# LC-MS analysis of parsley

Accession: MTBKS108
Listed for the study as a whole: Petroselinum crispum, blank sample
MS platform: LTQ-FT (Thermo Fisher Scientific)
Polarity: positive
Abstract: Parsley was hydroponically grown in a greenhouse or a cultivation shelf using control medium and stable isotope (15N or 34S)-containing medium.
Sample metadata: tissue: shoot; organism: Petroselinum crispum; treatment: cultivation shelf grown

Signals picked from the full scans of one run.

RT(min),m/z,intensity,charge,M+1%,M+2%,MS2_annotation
11.55,794.618,4.2e5,1,8,71,
11.55,292.846,3.5e5,1,2,6,
11.55,878.581,2.9e5,1,11,78,
11.55,206.886,2.7e5,-,-,-,
11.55,678.709,1.4e5,1,5,41,
11.76,381.079,3.9e5,1,9,4,
11.76,407.014,1.6e5,-,-,-,
11.83,489.192,2.1e5,1,14,2,
11.83,293.146,1.9e5,1,7,-,
12.01,652.227,5.9e5,1,20,4,
12.04,504.155,1.3e5,1,15,2,
12.11,490.175,6.0e5,1,14,-,
12.18,330.139,2.1e5,1,8,-,
12.21,564.212,2.1e5,1,18,3,
12.27,221.042,2.6e5,1,5,5,
12.27,455.115,2.2e5,1,14,6,
12.31,365.165,4.8e5,1,9,2,
12.34,492.191,7.9e5,1,14,-,
12.34,183.086,4.0e5,1,4,1,
12.34,221.042,2.3e5,1,6,6,
12.38,383.094,1.0e6,1,10,4,
12.38,727.225,2.0e5,1,18,3,
12.38,345.139,1.6e5,1,11,2,
12.38,522.202,1.6e5,-,-,-,
12.42,543.131,1.3e6,1,16,5,
12.42,652.228,5.2e5,1,21,3,
12.42,887.262,2.7e5,1,24,5,
12.42,507.192,1.4e5,1,16,2,
12.45,525.202,2.7e5,1,13,3,
12.45,1047.299,1.7e5,1,31,10,
12.45,687.254,1.5e5,1,18,3,
12.45,685.239,1.5e5,1,18,4,
12.48,325.113,3.3e5,-,-,-,
12.63,353.084,2.6e5,1,8,5,
12.75,351.069,1.6e5,1,9,5,
12.83,503.209,2.6e5,1,14,-,
12.86,432.208,7.5e5,1,15,-,
12.96,325.113,4.2e6,1,11,1,
12.96,381.079,3.9e6,1,12,6,
12.96,487.166,1.1e6,1,17,2,
12.96,286.092,3.8e5,1,9,-,
12.96,505.177,2.8e5,1,13,2,
13.00,649.219,1.7e6,1,26,5,
13.00,360.150,8.4e5,1,11,2,
13.00,343.124,4.7e5,1,9,1,
13.00,388.182,3.3e5,1,13,1,
13.00,667.230,3.2e5,1,19,4,
13.00,811.273,2.1e5,1,21,5,
13.00,289.092,1.6e5,1,7,-,
13.03,363.069,4.3e5,1,9,4,
13.06,458.187,1.2e6,1,17,1,
13.06,687.176,2.6e5,1,17,3,
13.10,525.122,5.5e5,1,16,4,
13.10,490.177,2.9e5,1,11,1,
13.10,504.193,1.9e5,1,10,-,
13.13,705.186,4.5e5,1,23,3,
13.17,543.132,1.3e6,1,19,-,
13.17,522.204,2.9e5,1,12,2,
13.20,723.195,6.7e5,1,25,3,
13.41,385.134,2.8e5,1,11,1,
13.44,193.071,2.3e5,1,4,-,
13.64,263.016,5.2e5,1,5,4,
13.85,543.131,3.6e5,1,16,-,
13.89,664.115,6.2e5,1,16,-,
13.89,607.208,3.9e5,1,18,-,
13.89,621.187,2.0e5,1,17,3,
13.89,659.142,1.9e5,1,20,5,
13.89,337.089,1.5e5,-,-,-,
13.92,348.070,6.9e5,-,-,-,
13.92,332.134,4.2e5,1,10,-,
13.92,606.217,2.3e5,1,16,30,
13.94,308.091,7.0e6,-,-,-,
13.94,928.269,4.1e5,1,27,6,
13.94,646.175,3.2e5,1,18,-,
13.94,604.201,3.0e5,1,21,6,
13.94,310.087,2.2e5,1,9,-,
13.94,952.270,1.9e5,1,29,10,
13.94,914.291,1.4e5,1,33,-,
13.97,692.216,5.7e5,1,17,3,
13.97,678.238,3.6e5,1,14,3,
13.97,386.202,2.9e5,1,9,-,
13.97,576.207,2.1e5,1,14,-,
13.97,326.145,2.0e5,1,10,-,
13.97,398.202,1.9e5,1,12,-,
13.97,502.213,1.6e5,1,13,-,
14.04,423.090,1.6e5,1,11,-,
14.16,409.110,2.2e5,1,10,4,
14.27,613.136,1.9e5,1,17,4,
14.30,242.990,2.4e5,1,5,4,
14.34,585.105,1.7e5,1,15,-,
14.65,381.079,4.4e5,1,11,5,
14.73,247.058,2.1e5,1,5,5,
14.77,444.156,2.0e5,2,33,-,
14.77,548.203,1.7e5,2,43,-,
14.80,360.150,1.5e5,1,9,1,
14.80,230.990,1.4e5,-,-,-,
14.91,589.069,1.6e5,1,12,-,
15.06,647.074,6.1e5,1,21,4,
15.06,532.135,6.0e5,2,43,-,
15.06,230.990,3.6e5,1,4,5,
15.06,455.048,2.7e5,-,-,-,C15H10F3N8O4S+
15.06,423.017,1.7e5,1,9,4,
15.40,663.142,4.1e5,1,24,-,
15.52,540.169,3.5e5,2,46,-,
15.56,417.196,1.9e5,-,-,-,
15.75,548.203,5.4e5,2,45,-,
15.83,444.156,4.7e5,2,34,-,
15.83,247.058,2.0e5,-,-,-,
16.27,605.137,1.3e5,1,17,2,
18.65,379.099,1.4e5,1,10,5,
20.20,615.174,3.2e5,-,-,-,
20.20,928.269,1.9e5,1,28,-,
20.20,646.175,1.7e5,-,-,-,
20.24,308.091,3.1e6,1,9,4,
20.24,664.115,2.1e5,1,15,-,
20.24,648.227,1.7e5,1,15,-,
20.34,332.133,3.1e5,1,11,1,
21.18,402.161,1.5e5,1,9,-,
21.22,470.108,2.7e5,1,11,-,
21.26,444.156,7.5e5,2,34,-,
21.34,417.197,6.4e5,1,16,1,
21.34,371.155,2.9e5,1,11,1,
21.34,307.079,1.9e5,1,7,4,
21.34,247.058,1.9e5,1,5,5,
21.34,226.129,1.7e5,1,5,-,
21.37,548.203,1.3e6,2,44,-,
21.37,547.700,2.4e5,-,-,-,
21.49,358.171,3.5e5,-,-,-,
21.56,379.100,3.0e5,1,10,5,
21.56,510.177,2.2e5,2,37,-,
23.45,472.238,4.6e5,1,18,1,
23.71,502.249,2.4e5,1,20,1,
23.76,388.181,2.7e5,1,14,1,
23.76,741.301,1.7e5,1,32,6,
23.94,552.228,3.2e5,1,23,3,
24.95,358.171,1.3e6,1,13,1,
24.95,698.308,1.3e6,1,29,7,
24.95,379.101,4.2e5,1,11,5,
24.95,386.203,3.6e5,1,13,1,
24.95,719.239,3.5e5,1,25,3,
24.95,878.313,3.3e5,2,69,-,
24.95,708.243,3.2e5,2,55,-,
24.95,265.092,2.7e5,1,7,2,
24.95,538.173,2.1e5,2,40,-,
24.95,473.188,2.1e5,1,14,-,
24.95,734.195,1.7e5,1,25,3,
24.95,490.215,1.6e5,1,12,-,
24.95,703.266,1.4e5,1,16,3,
25.20,538.127,4.0e5,1,19,8,
26.08,538.127,8.5e5,1,19,8,
26.25,416.177,1.8e5,1,13,-,
26.25,582.740,1.4e5,-,-,-,
26.29,583.243,3.7e5,2,51,-,
26.29,472.188,3.5e5,2,39,-,
26.54,328.197,1.6e5,1,10,-,
26.62,321.095,2.0e5,1,9,4,
26.70,361.133,1.4e5,2,25,-,
26.74,583.243,1.2e6,2,48,-,
26.74,472.188,8.6e5,2,39,-,
26.74,582.740,4.3e5,-,-,-,
26.74,469.187,1.9e5,1,15,21,
26.74,445.229,1.9e5,1,11,-,
26.74,471.685,1.8e5,-,-,-,
26.74,568.264,1.7e5,2,54,-,
26.74,385.171,1.4e5,1,8,2,
26.74,464.202,1.4e5,2,36,-,
26.78,498.140,4.8e5,1,18,-,
27.02,328.197,1.8e5,1,11,1,
27.02,300.165,1.4e5,1,8,-,
27.33,474.182,3.4e5,1,18,2,
27.33,411.114,1.5e5,1,13,1,
27.33,495.111,1.3e5,1,14,3,
27.75,727.345,1.7e5,1,17,-,
27.79,474.183,2.5e5,1,13,1,
27.79,411.115,1.4e5,1,10,-,
28.11,372.187,1.5e6,1,15,1,
28.11,726.341,1.0e6,1,31,7,
28.11,393.117,3.7e5,1,13,5,
28.11,400.219,2.9e5,1,14,1,
28.11,913.353,2.7e5,2,70,-,
28.11,736.275,2.4e5,2,66,-,
28.11,559.198,2.2e5,2,47,-,
28.11,747.272,2.1e5,1,24,4,
28.11,295.103,1.9e5,1,7,-,
28.11,265.092,1.9e5,1,6,-,
28.11,762.227,1.7e5,1,24,4,
28.11,487.204,1.6e5,1,14,-,
28.15,520.239,1.5e6,1,24,4,
28.70,589.197,8.1e5,1,24,4,
28.70,312.129,6.4e5,1,10,1,
28.70,497.114,4.1e5,1,17,2,
28.70,543.156,3.7e5,1,19,3,
28.70,525.146,3.6e5,1,18,2,
28.70,606.225,3.2e5,1,21,3,
28.70,479.104,2.8e5,1,15,2,
28.70,333.059,2.1e5,1,8,4,
28.70,936.206,1.8e5,1,75,15,
28.70,627.154,1.5e5,1,15,3,
28.81,460.181,2.0e6,1,21,3,
28.89,520.239,2.9e5,1,21,2,
28.89,462.233,1.5e5,1,17,1,
28.92,526.228,1.5e5,1,19,-,
28.96,482.202,1.7e5,1,22,1,
29.16,312.129,4.5e5,1,8,1,
29.16,589.197,4.1e5,1,23,3,
29.16,525.146,1.9e5,1,17,2,
29.16,606.225,1.9e5,1,18,-,
29.16,497.114,1.8e5,1,15,-,
29.16,543.156,1.6e5,1,18,2,
29.58,729.354,4.4e5,1,35,7,
29.58,382.207,3.1e5,1,17,1,
30.33,494.187,1.8e5,1,19,1,
30.63,430.192,5.8e5,1,17,1,
30.63,842.352,1.4e5,1,28,5,
30.84,314.181,7.0e5,1,12,1,
30.84,342.212,3.3e5,1,13,1,
30.84,335.110,2.3e5,1,10,5,
30.91,825.324,3.2e5,1,34,6,
31.03,446.223,4.8e5,1,17,1,
31.08,474.255,2.1e5,1,18,1,
31.08,467.153,1.9e5,1,15,4,
31.92,480.221,1.4e5,1,17,1,
32.04,364.197,4.9e5,1,16,1,
32.04,392.228,3.1e5,1,17,1,
32.04,715.316,2.7e5,1,34,5,
32.04,385.126,2.2e5,1,14,4,
32.04,693.334,1.7e5,1,32,4,
32.04,731.290,1.6e5,1,31,2,
32.43,413.142,2.1e5,1,14,1,
32.80,326.145,6.9e5,1,12,1,
32.80,617.230,3.1e5,1,25,3,
32.80,497.114,3.1e5,1,17,2,
32.80,634.257,3.1e5,1,23,3,
32.80,539.162,2.7e5,1,19,2,
32.80,479.104,2.5e5,1,15,-,
32.80,557.172,2.2e5,1,18,3,
32.80,347.074,2.0e5,1,8,4,
32.80,655.186,1.6e5,1,19,3,
33.19,450.197,4.5e5,1,20,1,
33.64,655.271,8.0e5,1,33,6,
33.64,687.335,1.7e5,1,33,4,
33.68,817.269,1.5e5,1,36,6,
33.72,468.209,1.9e5,1,17,-,
33.76,651.242,2.5e5,1,29,3,
33.88,613.177,1.0e6,1,30,6,
33.92,595.167,5.7e5,1,29,3,
34.11,464.177,7.6e5,1,20,1,
34.11,387.207,1.4e5,-,-,-,
34.19,625.179,1.5e5,1,20,3,
34.26,386.202,1.3e6,1,16,1,
34.26,754.373,6.2e5,1,33,5,
34.26,414.234,2.0e5,1,12,-,
34.26,407.132,2.0e5,1,11,4,
34.26,366.213,1.4e5,1,10,-,
34.26,501.220,1.4e5,1,13,-,
34.83,342.176,2.1e5,1,11,1,
34.83,649.293,2.1e5,1,26,3,
34.91,611.162,2.3e5,1,25,2,
35.29,597.183,2.7e5,1,28,3,
35.53,398.203,3.2e5,1,16,1,
35.57,400.182,2.1e5,1,13,1,
35.81,543.256,9.3e5,1,27,3,
35.88,487.209,4.4e5,1,25,2,
36.00,611.162,1.6e6,1,29,6,
36.11,344.135,4.0e5,1,12,1,
36.15,485.223,3.4e6,1,24,5,
36.22,817.223,1.7e5,1,36,5,
36.22,516.194,1.7e5,1,15,-,
36.38,487.193,6.4e5,1,21,2,
36.42,641.172,2.8e6,1,32,8,
36.57,727.211,1.6e5,1,24,4,
36.69,595.165,4.0e6,1,31,7,
36.81,787.210,8.4e5,1,39,11,
36.85,355.103,2.8e5,1,13,1,
36.96,480.245,2.3e5,1,19,-,
37.08,389.218,1.5e5,1,15,-,
37.20,420.187,1.5e6,1,20,1,
37.20,448.219,2.1e5,1,14,1,
37.24,822.342,4.0e5,1,38,5,
37.24,441.117,1.6e5,1,13,3,
37.32,758.272,4.3e5,1,36,3,
37.35,801.228,2.5e5,1,31,6,
37.43,356.117,5.4e5,1,16,2,
37.51,697.161,4.0e6,1,33,9,
37.55,519.245,3.9e5,1,23,1,
37.55,387.203,3.0e5,1,17,1,
37.62,831.237,7.0e5,1,43,10,
37.62,441.234,2.3e5,1,16,1,
37.62,727.211,2.2e5,1,26,4,
37.96,727.170,7.3e6,1,32,9,
38.00,727.145,1.5e5,1,53,12,
38.03,521.204,6.5e5,1,28,2,
38.03,556.242,1.9e5,1,20,3,
38.07,771.216,1.4e6,1,40,10,
38.15,697.165,2.1e5,1,25,-,
38.22,441.234,1.4e6,1,21,2,
38.22,309.191,2.3e5,1,11,-,
38.22,458.261,1.9e5,1,14,-,
38.26,485.225,1.4e5,1,16,-,
38.41,801.224,3.6e6,1,41,12,
38.41,333.192,1.6e5,1,13,-,
38.52,462.144,2.2e5,1,14,2,
38.60,430.229,4.4e5,1,16,1,
38.64,518.246,1.3e5,-,-,-,
38.67,771.217,2.5e5,1,34,5,
38.75,697.163,1.6e6,1,33,8,
38.75,535.110,2.8e5,1,23,2,
38.79,387.202,3.1e6,1,22,2,
38.79,773.400,3.4e5,1,37,6,
38.79,432.261,3.3e5,1,18,-,
38.83,400.219,1.7e5,1,11,-,
39.06,727.174,6.0e5,1,32,7,
39.06,500.173,3.1e5,-,-,-,
39.06,500.244,1.6e5,1,8,-,
39.37,389.218,2.6e5,1,18,1,
39.53,482.261,2.1e5,1,19,1,
39.57,571.225,3.0e5,1,23,-,
39.57,500.172,2.8e5,-,-,-,
39.57,491.193,1.7e5,1,23,2,
39.57,400.219,1.5e5,1,10,-,
39.72,452.192,1.2e6,1,24,2,
39.72,499.239,8.6e5,1,23,2,
39.91,522.220,1.4e5,1,18,2,
39.99,482.261,1.8e5,1,17,-,
40.03,389.218,8.2e5,1,19,1,
40.11,783.163,1.5e6,1,37,10,
40.11,363.165,7.3e5,1,16,1,
40.30,813.210,5.8e5,1,37,7,
40.30,629.267,4.7e5,1,26,15,
40.33,450.198,2.4e5,1,15,-,
40.41,305.124,1.9e5,1,9,-,
40.45,340.161,5.7e5,1,12,1,
40.45,645.262,5.1e5,1,26,3,
40.45,413.109,3.9e5,1,15,1,
40.45,553.178,2.7e5,1,16,2,
40.45,571.189,2.5e5,1,19,2,
40.45,497.115,2.4e5,1,14,1,
40.45,430.136,2.3e5,1,13,-,
40.45,479.105,1.8e5,1,9,-,
40.45,662.289,1.7e5,1,17,3,
40.48,813.175,7.8e5,1,36,7,
40.52,499.240,3.6e5,1,19,1,
40.52,456.245,2.4e5,1,12,1,
40.52,305.124,1.8e5,-,-,-,
40.67,496.183,2.6e5,1,19,2,
40.71,434.203,4.0e5,1,18,1,
40.74,517.229,1.9e5,1,19,-,
40.82,495.185,1.8e5,-,-,-,
40.86,474.255,5.5e5,1,19,1,
40.86,502.287,2.9e5,1,19,1,
40.86,455.250,2.4e5,1,17,1,
40.89,480.245,1.9e5,1,17,-,
40.93,495.151,3.0e5,1,23,2,
40.93,530.189,1.5e5,1,17,2,
40.93,385.187,1.3e5,1,13,-,
40.97,458.225,1.9e5,1,14,-,
40.97,425.145,1.4e5,1,14,-,
41.12,441.234,3.0e5,1,17,-,
41.24,681.169,1.6e5,1,24,3,
41.24,553.251,1.6e5,1,20,2,
41.35,548.145,2.7e5,1,20,2,
41.58,542.246,1.4e5,1,15,1,
41.66,455.250,2.0e5,1,12,-,
41.73,599.198,1.9e6,1,29,6,
41.77,344.134,6.7e5,1,14,1,
41.77,436.219,2.5e5,-,-,-,
41.77,401.182,2.1e5,1,16,-,
41.88,473.203,6.5e5,1,22,1,
41.92,456.188,3.6e5,1,18,1,
41.96,609.147,2.1e5,1,19,-,
41.96,535.277,2.0e5,1,20,2,
42.07,611.162,6.6e5,1,28,4,
42.07,443.193,1.3e5,1,11,-,
42.39,549.255,8.2e5,1,26,3,
42.53,693.252,1.6e5,1,7,-,
42.64,608.221,6.5e5,1,25,2,
42.64,429.141,2.4e5,1,14,-,
42.72,503.192,2.9e6,1,28,4,
42.72,538.231,2.5e5,1,20,2,
42.75,704.259,4.3e5,1,33,4,
42.82,690.238,1.1e7,1,34,9,
42.88,734.233,5.6e5,1,37,6,
42.99,841.355,3.0e5,1,42,5,
43.18,697.201,1.5e5,1,23,3,
43.29,395.192,3.8e5,1,16,1,
43.29,722.259,1.7e5,1,8,-,
43.40,503.250,4.8e5,1,24,2,
43.40,371.207,2.7e5,1,15,-,
43.44,374.146,2.9e5,1,12,-,
43.51,734.231,2.3e6,1,37,10,
43.58,720.252,2.0e6,1,37,10,
43.66,345.084,2.8e5,1,11,-,
44.00,497.115,1.9e5,1,12,2,
44.04,694.221,4.2e5,1,28,3,
44.04,436.219,1.5e5,1,11,-,
44.19,680.167,3.6e5,1,30,3,
44.23,787.211,7.7e5,1,39,7,
44.23,465.235,2.7e5,1,19,-,
44.23,817.224,1.8e5,1,26,-,
44.30,505.265,2.3e6,1,26,4,
